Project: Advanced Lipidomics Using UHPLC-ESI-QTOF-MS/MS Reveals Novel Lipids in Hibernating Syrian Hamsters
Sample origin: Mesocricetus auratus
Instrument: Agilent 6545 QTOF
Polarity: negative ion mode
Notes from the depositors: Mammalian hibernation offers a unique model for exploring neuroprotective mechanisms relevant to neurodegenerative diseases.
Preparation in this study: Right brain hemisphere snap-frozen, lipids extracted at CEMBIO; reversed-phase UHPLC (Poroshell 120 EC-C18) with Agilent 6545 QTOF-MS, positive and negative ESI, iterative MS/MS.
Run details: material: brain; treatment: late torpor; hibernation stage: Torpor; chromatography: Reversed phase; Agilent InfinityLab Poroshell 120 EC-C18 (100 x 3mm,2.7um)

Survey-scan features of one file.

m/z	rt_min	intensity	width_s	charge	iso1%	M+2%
495.225	3.07	9.9e2	5	-	-	-
374.959	3.07	9.7e2	17	-	-	-
527.237	3.07	9.0e2	4	-	-	-
661.527	3.07	1.5e3	4	1	54	-
445.233	3.07	9.2e2	4	-	-	-
457.194	3.07	8.7e2	4	-	-	-
533.455	3.08	7.1e3	3	1	33	8
501.242	3.08	6.5e3	4	1	26	9
615.458	3.08	4.8e3	3	1	41	-
1176.233	3.08	4.8e3	4	1	38	8
583.245	3.08	3.9e3	5	1	26	-
697.461	3.08	3.5e3	3	1	41	13
481.401	3.08	3.1e3	4	1	30	-
340.209	3.08	2.7e3	5	-	-	-
663.522	3.08	2.6e3	4	1	47	22
779.464	3.08	2.1e3	4	1	48	-
363.230	3.08	1.9e3	4	1	24	-
377.228	3.08	1.9e3	4	1	23	23
351.220	3.08	1.8e3	5	1	29	-
541.234	3.08	1.6e3	5	1	38	47
594.485	3.08	1.2e3	4	1	53	-
600.289	3.08	1.1e3	4	-	-	-
623.237	3.08	1.1e3	5	-	-	-
561.179	3.08	9.6e2	4	-	-	-
413.221	3.08	9.5e2	5	-	-	-
643.183	3.08	8.5e2	5	-	-	-
355.157	3.08	8.0e2	4	-	-	-
459.231	3.09	1.8e3	4	1	24	40
675.542	3.09	1.7e3	4	1	60	22
861.465	3.09	1.3e3	3	1	50	-
393.267	3.09	1.0e3	5	1	32	95
376.955	3.09	9.9e2	11	-	-	-
504.309	3.09	8.8e2	9	-	-	-
631.202	3.09	8.3e2	3	-	-	-
665.246	3.10	1.7e3	5	1	34	-
571.494	3.10	1.3e3	3	1	53	-
313.190	3.10	8.6e2	5	-	-	-
408.312	3.11	1.1e3	3	1	35	-
707.236	3.11	9.9e2	6	-	-	-
375.275	3.12	3.3e3	4	1	22	-
470.938	3.12	1.1e3	31	-	-	-
410.917	3.12	1.7e3	34	-	-	-
149.979	3.12	1.6e3	11	-	-	-
413.291	3.13	1.6e3	4	1	28	-
468.942	3.15	1.4e3	36	-	-	-
293.248	3.16	2.7e3	7	-	-	-
387.251	3.16	1.8e3	3	1	30	-
377.305	3.16	1.3e3	5	1	38	-
143.991	3.17	1.4e3	8	-	-	-
511.016	3.17	1.1e3	7	-	-	-
554.515	3.17	1.0e3	3	1	40	-
298.275	3.18	2.8e3	4	1	31	-
669.458	3.18	9.8e2	7	-	-	-
347.011	3.20	1.8e3	10	-	-	-
1006.009	3.20	1.2e3	7	1	24	-
469.025	3.20	1.1e3	9	-	-	-
451.283	3.21	3.4e3	3	1	24	-
408.919	3.21	1.8e3	35	-	-	-
570.295	3.21	8.6e2	4	-	-	-
544.301	3.22	5.4e3	4	1	27	-
626.305	3.22	2.8e3	4	1	31	-
351.290	3.22	2.2e3	4	1	24	-
708.307	3.22	1.6e3	3	1	46	-
790.310	3.22	1.0e3	4	1	38	-
580.530	3.23	1.7e3	3	1	37	-
439.238	3.25	1.0e3	5	1	42	-
609.260	3.26	4.1e3	7	1	37	-
582.376	3.26	2.4e3	4	1	34	-
691.262	3.26	1.5e3	8	1	41	-
412.914	3.26	1.1e3	29	-	-	-
649.252	3.26	1.1e3	7	1	43	-
431.316	3.26	9.7e2	3	-	-	-
341.269	3.26	9.5e2	7	-	-	-
493.318	3.26	8.8e2	7	-	-	-
693.175	3.26	8.4e2	5	-	-	-
701.557	3.27	2.6e3	6	1	54	25
280.448	3.27	1.4e3	5	-	-	-
365.231	3.27	1.2e3	6	-	-	-
521.241	3.27	1.1e3	7	-	-	-
421.209	3.27	1.0e3	6	-	-	-
393.251	3.27	9.3e2	6	-	-	-
491.323	3.27	8.2e2	6	-	-	-
749.492	3.27	6.3e3	4	1	43	13
1202.249	3.27	6.3e3	5	1	38	10
507.416	3.27	4.2e3	5	1	40	-
689.538	3.27	4.1e3	5	1	47	-
403.245	3.27	3.3e3	4	1	17	-
377.236	3.27	3.2e3	6	1	25	-
366.226	3.27	2.8e3	6	1	32	-
485.247	3.27	2.7e3	5	1	26	30
347.257	3.27	2.6e3	6	1	26	-
471.249	3.27	1.7e3	5	1	29	-
620.500	3.27	1.7e3	4	1	35	-
971.725	3.27	1.6e3	3	1	60	32
1053.729	3.27	1.6e3	3	1	50	-
913.495	3.27	1.5e3	5	1	54	-
889.724	3.27	1.5e3	3	1	53	-
483.210	3.27	1.5e3	5	-	-	-
321.240	3.27	1.4e3	5	1	30	-
789.484	3.27	1.3e3	4	1	48	36
553.252	3.27	1.3e3	6	1	40	-
419.284	3.27	1.2e3	6	1	33	88
707.481	3.27	1.0e3	4	1	46	-
871.487	3.27	9.1e2	4	1	54	-
401.207	3.27	9.0e2	3	-	-	-
381.174	3.27	8.9e2	5	-	-	-
1135.730	3.27	8.8e2	3	1	75	-
389.245	3.28	3.3e3	5	1	19	26
831.495	3.28	3.3e3	4	1	57	16
687.541	3.28	2.5e3	5	1	41	-
567.250	3.28	1.8e3	6	1	40	54
388.249	3.28	9.4e2	5	-	-	-
405.206	3.28	9.1e2	4	-	-	-
346.261	3.28	8.5e2	6	-	-	-
461.228	3.28	8.5e2	7	-	-	-
587.195	3.29	1.1e3	5	-	-	-
691.176	3.29	1.0e3	6	-	-	-
543.232	3.29	8.3e2	5	-	-	-
733.251	3.30	9.6e2	8	3	73	-
635.502	3.31	3.1e3	3	1	38	17
717.504	3.31	1.7e3	3	-	-	-
718.508	3.31	1.4e3	2	-	-	-
425.053	3.31	1.1e3	3	-	-	-
799.507	3.31	9.9e2	3	1	62	-
423.057	3.32	1.5e3	3	-	-	-
739.553	3.32	9.6e2	3	-	-	-
416.242	3.32	9.6e2	5	-	-	-
463.325	3.32	9.1e2	4	-	-	-
406.923	3.32	8.9e2	32	-	-	-
429.247	3.32	3.6e3	4	1	25	70
495.270	3.32	3.3e3	4	1	28	-
577.272	3.32	1.9e3	4	1	25	-
659.275	3.32	1.2e3	4	1	39	-
656.562	3.33	2.3e3	3	1	62	-
439.260	3.33	1.3e3	4	-	-	-
239.065	3.33	1.1e3	32	-	-	-
480.310	3.36	6.8e3	3	1	39	6
329.046	3.36	2.3e3	4	1	27	39
644.316	3.36	8.9e2	3	1	35	-
324.290	3.37	5.7e3	5	1	26	-
487.064	3.37	4.2e3	4	1	27	13
485.068	3.37	3.5e3	4	1	27	-
557.107	3.37	2.4e3	4	1	39	25
562.312	3.37	1.2e3	4	1	34	-
360.267	3.37	1.1e3	4	-	-	-
611.525	3.40	4.6e3	3	1	42	-
585.509	3.40	3.1e3	4	1	46	-
613.539	3.40	3.0e3	3	1	41	-
375.272	3.40	2.7e3	4	1	35	40
223.025	3.40	2.2e3	8	1	23	-
397.274	3.40	1.9e3	4	-	-	-
423.271	3.40	1.3e3	5	1	38	-
395.278	3.40	1.3e3	4	-	-	-
441.280	3.41	1.5e3	5	-	-	-
439.306	3.41	1.4e3	3	1	32	-
396.279	3.41	9.5e2	3	-	-	-
444.878	3.41	8.9e2	33	-	-	-
440.284	3.41	8.0e2	5	-	-	-
228.938	3.42	1.6e3	11	-	-	-
599.525	3.42	1.5e3	3	1	42	-
463.306	3.43	2.2e3	3	1	39	-
316.263	3.43	1.3e3	5	-	-	-
152.992	3.45	3.8e3	14	-	-	-
519.274	3.45	1.1e3	4	-	-	-
664.380	3.46	4.7e3	4	1	30	9
746.383	3.46	2.3e3	4	1	33	-
617.079	3.46	1.2e3	3	1	53	33
828.386	3.46	1.2e3	4	1	38	-
319.263	3.47	3.5e3	4	1	31	-
1006.009	3.47	1.1e3	11	-	-	-
506.324	3.47	3.8e3	4	1	32	-
396.218	3.47	3.2e3	4	1	27	-
151.995	3.47	1.8e3	25	-	-	-
588.326	3.47	9.2e2	3	-	-	-
265.147	3.52	1.5e3	9	-	-	-
471.276	3.52	1.3e3	8	1	39	-
611.525	3.52	1.0e3	5	-	-	-
291.200	3.53	6.2e3	4	1	23	-
305.214	3.53	5.8e3	4	1	20	-
422.274	3.53	3.0e3	5	-	-	-
293.177	3.53	2.7e3	6	-	-	-
441.277	3.53	2.1e3	5	1	26	-
355.267	3.53	1.5e3	4	-	-	-
666.296	3.53	1.5e3	4	1	29	-
459.236	3.53	1.3e3	4	-	-	-
394.281	3.53	1.2e3	5	-	-	-
507.352	3.53	9.6e2	10	-	-	-
890.323	3.53	9.4e2	3	-	-	-
102.932	3.53	9.3e2	6	-	-	-
502.291	3.53	9.1e2	4	-	-	-
578.285	3.53	8.7e2	3	-	-	-
277.184	3.54	7.2e3	4	1	18	-
397.274	3.54	6.7e3	4	-	-	-
644.315	3.54	6.3e3	3	1	31	7
599.525	3.54	6.1e3	3	1	42	10
413.234	3.54	6.0e3	4	1	24	10
423.271	3.54	6.0e3	5	1	21	-
395.278	3.54	5.9e3	4	1	44	-
391.232	3.54	5.0e3	4	1	25	-
613.540	3.54	4.7e3	5	1	38	12
726.318	3.54	3.8e3	3	1	32	10
409.242	3.54	3.6e3	4	1	36	39
667.533	3.54	3.1e3	3	1	39	-
319.231	3.54	2.3e3	4	1	18	-
707.545	3.54	2.2e3	3	1	40	-
808.320	3.54	2.0e3	4	1	37	-
351.251	3.54	1.7e3	3	1	22	-
312.172	3.54	1.4e3	6	-	-	-
659.547	3.54	1.3e3	3	1	42	-
469.022	3.54	1.1e3	8	-	-	-
469.299	3.54	9.9e2	16	-	-	-
329.269	3.54	9.7e2	4	-	-	-
670.309	3.54	9.6e2	4	-	-	-
748.299	3.54	9.0e2	3	-	-	-
421.278	3.54	8.9e2	5	-	-	-
687.539	3.54	8.0e2	3	1	65	-
585.509	3.55	6.2e3	5	1	41	14
374.275	3.55	2.7e3	4	-	-	-
297.152	3.55	1.8e3	6	1	23	-
449.257	3.55	1.5e3	5	1	40	-
617.079	3.55	1.3e3	4	1	49	34
440.285	3.55	9.9e2	6	-	-	-
543.060	3.55	9.1e2	3	-	-	-
608.393	3.56	2.7e3	4	1	39	-
588.308	3.56	1.1e3	5	1	34	-
637.086	3.56	9.4e2	3	1	64	-
442.881	3.56	8.4e2	24	-	-	-
435.287	3.57	3.9e3	3	1	26	-
471.334	3.57	1.7e3	76	-	-	-
439.305	3.58	1.5e3	3	1	35	-
556.341	3.59	8.9e2	3	1	58	-
373.306	3.60	2.9e3	4	1	35	-
143.991	3.60	1.7e3	23	-	-	-
373.308	3.61	3.2e3	4	1	32	-
405.248	3.61	9.4e2	9	-	-	-
377.305	3.63	1.4e3	4	1	29	-
506.324	3.64	7.2e3	4	1	31	10
397.295	3.64	1.6e3	3	-	-	-
588.327	3.64	1.4e3	4	-	-	-
670.330	3.65	1.1e3	4	1	31	-
170.969	3.67	8.3e2	10	-	-	-
379.321	3.67	1.0e3	3	-	-	-
375.290	3.69	1.5e3	4	-	-	-
391.261	3.69	1.2e3	4	-	-	-
449.287	3.69	1.0e3	4	-	-	-
297.277	3.72	1.3e3	15	1	28	-
149.009	3.74	3.6e3	4	-	-	-
645.129	3.74	2.7e3	3	1	45	67
146.966	3.74	2.2e3	22	-	-	-
721.165	3.74	1.8e3	3	1	68	33
703.154	3.74	9.0e2	3	1	73	64
649.127	3.74	8.1e2	2	-	-	-
297.047	3.75	5.5e3	3	1	26	16
399.322	3.75	5.4e3	4	1	30	7
677.158	3.75	1.3e3	3	1	65	45
373.044	3.75	9.7e2	4	-	-	-
102.974	3.75	9.1e2	40	-	-	-
720.168	3.75	8.4e2	3	-	-	-
593.019	3.76	1.4e3	26	-	-	-
1006.009	3.76	1.3e3	22	-	-	-
185.945	3.76	1.1e3	16	-	-	-
551.011	3.77	8.7e2	28	-	-	-
641.089	3.78	2.1e3	6	1	38	81
405.336	3.79	1.4e3	4	1	39	-
429.014	3.79	1.2e3	33	-	-	-
188.959	3.79	1.0e3	33	-	-	-
511.016	3.80	1.8e3	32	1	20	-
169.983	3.80	1.0e3	22	-	-	-
941.003	3.82	4.9e3	61	-	-	-
149.978	3.82	1.7e3	43	-	-	-
383.296	3.84	2.0e3	4	1	25	-
469.006	3.84	9.9e2	10	-	-	-
942.005	3.86	1.0e3	45	-	-	-
110.007	3.87	1.2e3	24	-	-	-
156.943	3.87	1.4e3	24	-	-	-
519.292	3.87	1.1e3	19	1	41	-
515.351	3.87	1.1e3	3	1	35	-
415.282	3.87	8.3e2	4	-	-	-
546.317	3.88	3.5e3	4	1	19	-
628.320	3.88	1.8e3	4	1	50	-
710.323	3.89	1.0e3	4	1	33	-
367.295	3.89	8.6e2	4	-	-	-
441.321	3.90	1.2e3	6	-	-	-
485.068	3.91	5.0e3	4	1	31	68
111.004	3.91	2.4e3	34	-	-	-
713.130	3.91	1.4e3	4	1	46	34
242.176	3.92	1.3e3	6	-	-	-
329.046	3.92	1.1e3	4	-	-	-
102.974	3.92	8.6e2	3	-	-	-
172.998	3.92	8.2e2	3	-	-	-
321.279	3.93	2.0e3	4	1	27	-
270.251	3.94	1.3e3	5	-	-	-
363.290	3.94	1.3e3	3	-	-	-
437.287	3.94	8.6e2	3	-	-	-
351.232	3.95	1.3e3	4	-	-	-
627.556	3.97	5.7e3	3	1	40	12
379.253	3.97	3.7e3	5	1	21	-
693.278	3.97	2.6e3	6	1	29	-
423.225	3.97	9.9e2	4	-	-	-
419.239	3.97	8.9e2	14	-	-	-
391.261	3.97	3.1e3	5	1	33	-
421.298	3.97	2.5e3	5	1	30	58
405.260	3.97	2.0e3	4	-	-	-
569.265	3.97	1.9e3	5	-	-	-
917.528	3.97	1.7e3	4	1	55	-
341.222	3.97	1.3e3	4	-	-	-
490.330	3.97	1.3e3	4	1	42	-
651.268	3.97	1.2e3	6	1	33	58
523.256	3.97	1.2e3	3	-	-	-
793.516	3.97	1.1e3	3	1	44	34
571.262	3.97	1.1e3	6	-	-	-
617.079	3.97	1.1e3	9	-	-	-
407.221	3.97	9.9e2	4	-	-	-
711.512	3.97	9.6e2	3	-	-	-
875.518	3.97	9.4e2	3	1	64	54
390.265	3.97	9.4e2	5	-	-	-
343.218	3.97	8.2e2	6	-	-	-
1041.519	3.97	8.0e2	4	-	-	-
589.211	3.97	8.0e2	5	-	-	-
691.553	3.98	6.6e3	5	1	46	24
611.276	3.98	5.6e3	5	-	-	-
753.523	3.98	5.4e3	3	1	50	12
1204.265	3.98	4.6e3	4	1	39	10
703.573	3.98	4.5e3	5	1	59	24
835.526	3.98	3.9e3	3	1	48	15
509.431	3.98	3.0e3	5	1	35	-
349.273	3.98	2.8e3	4	-	-	-
473.265	3.98	1.7e3	4	1	22	-
493.339	3.98	1.3e3	5	1	37	84
479.373	3.98	1.2e3	4	-	-	-
977.774	3.98	1.2e3	3	1	64	46
373.044	3.98	1.1e3	4	-	-	-
1059.777	3.98	1.1e3	3	1	65	-
622.515	3.98	1.0e3	5	1	56	-
959.517	3.98	1.0e3	4	1	58	-
637.271	3.98	9.7e2	3	-	-	-
323.256	3.98	9.7e2	4	-	-	-
367.247	3.98	9.1e2	3	-	-	-
895.771	3.98	8.7e2	2	1	81	-
618.080	3.98	8.6e2	6	-	-	-
463.244	3.98	8.5e2	4	-	-	-
501.277	3.98	8.4e2	5	-	-	-
635.221	3.98	8.1e2	5	-	-	-
347.276	3.98	8.0e2	4	-	-	-
689.557	3.99	4.3e3	4	1	40	-
368.241	3.99	3.0e3	6	1	23	-
487.262	3.99	2.6e3	5	1	25	33
555.261	3.99	2.0e3	17	-	-	-
393.336	3.99	1.2e3	3	-	-	-
383.187	3.99	1.1e3	4	1	35	-
541.367	3.99	9.9e2	4	-	-	-
395.266	3.99	9.6e2	5	-	-	-
393.267	4.00	1.5e3	4	-	-	-
610.577	4.01	4.1e3	3	1	41	13
735.267	4.01	1.7e3	6	-	-	-
612.279	4.01	1.6e3	5	-	-	-
817.270	4.02	1.0e3	8	1	51	-
373.295	4.04	6.2e3	3	1	21	-
379.320	4.05	8.6e2	4	-	-	-
435.347	4.06	1.1e3	4	1	35	-
407.280	4.07	2.4e3	10	1	34	-
517.298	4.07	1.0e3	9	-	-	-
419.352	4.08	2.2e3	4	1	31	-
394.258	4.09	1.4e3	4	-	-	-
485.068	4.09	1.4e3	2	-	-	-
729.588	4.09	1.1e3	4	1	54	-
1230.281	4.09	1.0e3	3	1	37	-
407.266	4.10	4.5e3	3	1	29	-
839.121	4.10	3.4e3	3	1	42	24
555.287	4.10	2.9e3	4	1	31	-
797.112	4.10	2.4e3	3	1	49	-
637.290	4.10	2.2e3	4	1	32	-
717.569	4.10	2.1e3	4	1	51	-
369.300	4.10	2.0e3	30	1	29	-
383.316	4.10	1.9e3	21	-	-	-
491.358	4.10	1.8e3	4	1	39	-
239.064	4.10	1.7e3	20	-	-	-
417.276	4.10	1.4e3	4	-	-	-
405.270	4.10	1.2e3	4	1	32	-
715.572	4.10	1.1e3	3	1	59	-
719.293	4.10	9.8e2	4	1	50	-
375.289	4.10	9.7e2	3	1	29	-
513.279	4.10	9.2e2	3	-	-	-
619.566	4.10	8.8e2	3	1	46	-
473.286	4.11	4.6e3	4	1	30	-
641.090	4.11	2.0e3	2	1	34	92
412.343	4.12	4.5e3	4	1	27	-
405.336	4.13	1.8e3	3	1	31	-
375.267	4.15	2.6e3	3	1	36	43
433.291	4.15	1.1e3	3	-	-	-
265.253	4.16	3.9e3	4	1	28	-
385.293	4.16	1.2e3	3	-	-	-
595.530	4.16	8.9e2	4	-	-	-
623.561	4.17	8.5e2	4	1	49	-
339.290	4.17	8.2e2	4	-	-	-
667.588	4.18	3.2e3	3	1	50	15
683.070	4.18	1.0e3	3	1	54	39
403.304	4.19	4.5e3	4	1	33	34
419.262	4.19	1.6e3	4	1	43	-
437.273	4.19	1.3e3	4	1	39	45
